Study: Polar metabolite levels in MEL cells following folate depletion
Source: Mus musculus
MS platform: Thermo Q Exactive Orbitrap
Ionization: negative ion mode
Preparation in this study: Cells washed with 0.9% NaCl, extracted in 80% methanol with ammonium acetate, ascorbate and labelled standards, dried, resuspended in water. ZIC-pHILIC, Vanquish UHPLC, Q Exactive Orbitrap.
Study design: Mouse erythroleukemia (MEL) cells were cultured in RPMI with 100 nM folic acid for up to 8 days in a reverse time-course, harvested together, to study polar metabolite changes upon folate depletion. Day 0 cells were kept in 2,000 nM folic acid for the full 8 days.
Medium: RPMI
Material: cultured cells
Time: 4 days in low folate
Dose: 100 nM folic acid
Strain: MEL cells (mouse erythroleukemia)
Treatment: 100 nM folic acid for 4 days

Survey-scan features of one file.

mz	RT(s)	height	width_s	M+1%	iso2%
90.972	854	3.4e5	65	-	-
173.096	854	6.6e4	18	-	-
117.020	855	3.1e5	28	-	-
99.009	855	2.6e5	127	-	-
105.020	855	2.0e5	98	-	-
235.079	855	1.9e5	34	-	-
174.955	855	9.4e4	58	-	-
154.015	855	3.9e4	102	-	-
148.034	855	3.8e4	128	-	-
173.180	855	2.9e4	22	-	-
221.155	855	2.9e4	64	-	-
293.177	857	4.3e5	503	-	-
154.948	857	2.0e5	50	-	-
232.925	857	1.6e5	65	-	-
75.009	857	1.4e5	71	-	-
211.061	857	9.3e4	28	-	-
190.036	857	4.5e4	92	-	-
93.035	857	3.9e4	306	-	-
127.052	857	3.8e4	94	-	-
309.174	857	3.3e4	182	-	-
310.903	857	2.9e4	74	-	-
179.057	857	2.8e4	122	-	-
173.166	857	2.6e4	19	-	-
121.030	858	1.8e5	28	9	-
391.181	858	1.2e5	20	-	-
556.976	858	8.7e4	18	-	-
132.086	858	8.1e4	20	-	-
288.968	858	6.3e4	15	23	-
475.164	858	4.0e4	19	-	-
335.027	858	3.6e4	40	-	-
695.445	858	3.2e4	12	-	-
317.026	858	2.9e4	37	-	-
385.164	858	2.8e4	16	-	-
135.030	860	2.3e5	28	7	-
229.063	860	1.2e5	23	-	-
169.099	860	6.6e4	92	-	-
251.016	860	5.9e4	34	-	-
257.087	860	5.6e4	25	-	-
175.017	860	4.4e4	23	-	-
114.937	860	3.8e4	16	-	-
237.077	860	3.4e4	22	-	-
233.155	860	3.0e4	170	-	-
485.028	860	2.8e4	28	-	-
156.078	861	1.8e5	20	9	-
379.208	861	9.7e4	18	-	-
138.094	861	8.5e4	22	-	-
182.110	861	6.7e4	22	-	-
385.175	861	3.4e4	18	-	-
220.179	861	3.0e4	65	-	-
199.098	861	2.6e4	112	-	-
347.217	862	3.3e5	16	14	-
174.102	862	2.2e5	20	8	-
173.958	862	1.5e5	52	21	-
301.052	862	9.0e4	37	-	-
258.083	862	8.3e4	25	-	-
205.095	862	7.3e4	25	-	-
252.486	862	6.5e4	18	-	-
251.095	862	6.2e4	23	-	-
565.295	862	5.8e4	16	-	-
531.338	862	4.6e4	13	-	-
239.141	862	4.4e4	385	-	-
235.122	862	3.6e4	22	-	-
213.085	862	3.5e4	23	-	-
543.311	862	3.1e4	18	-	-
206.031	862	3.0e4	40	-	-
130.015	862	2.6e4	82	-	-
325.167	862	2.5e4	110	-	-
521.329	864	1.6e5	15	27	-
178.060	864	1.1e5	25	-	-
505.979	864	1.0e5	13	-	-
357.226	864	5.3e4	16	-	-
175.033	864	4.4e4	34	-	-
127.999	864	3.9e4	31	-	-
208.986	864	3.3e4	32	-	-
188.021	864	3.1e4	23	-	-
277.145	864	2.7e4	132	-	-
233.925	864	2.6e4	67	-	-
96.978	865	1.7e5	12	-	-
134.048	865	5.5e4	106	-	-
347.071	865	3.6e4	19	-	-
373.067	865	3.3e4	20	-	-
251.053	865	3.1e4	31	-	-
173.046	865	3.0e4	21	-	-
407.050	865	2.7e4	18	-	-
537.980	867	6.2e4	13	-	-
271.082	867	4.4e4	25	-	-
132.031	867	3.4e4	35	-	-
126.056	868	2.8e4	183	-	-
96.978	870	1.6e5	49	-	-
125.900	870	5.7e4	21	-	-
295.035	870	4.0e4	31	-	-
236.005	871	1.2e5	37	-	-
238.021	873	6.8e4	12	-	-
255.019	874	2.8e4	100	-	-
110.025	876	2.8e5	62	-	-
313.932	877	1.3e5	208	-	-
347.027	877	7.3e4	18	-	-
164.036	877	2.6e4	171	-	-
235.954	879	3.2e5	261	-	-
367.053	880	4.0e4	54	-	-
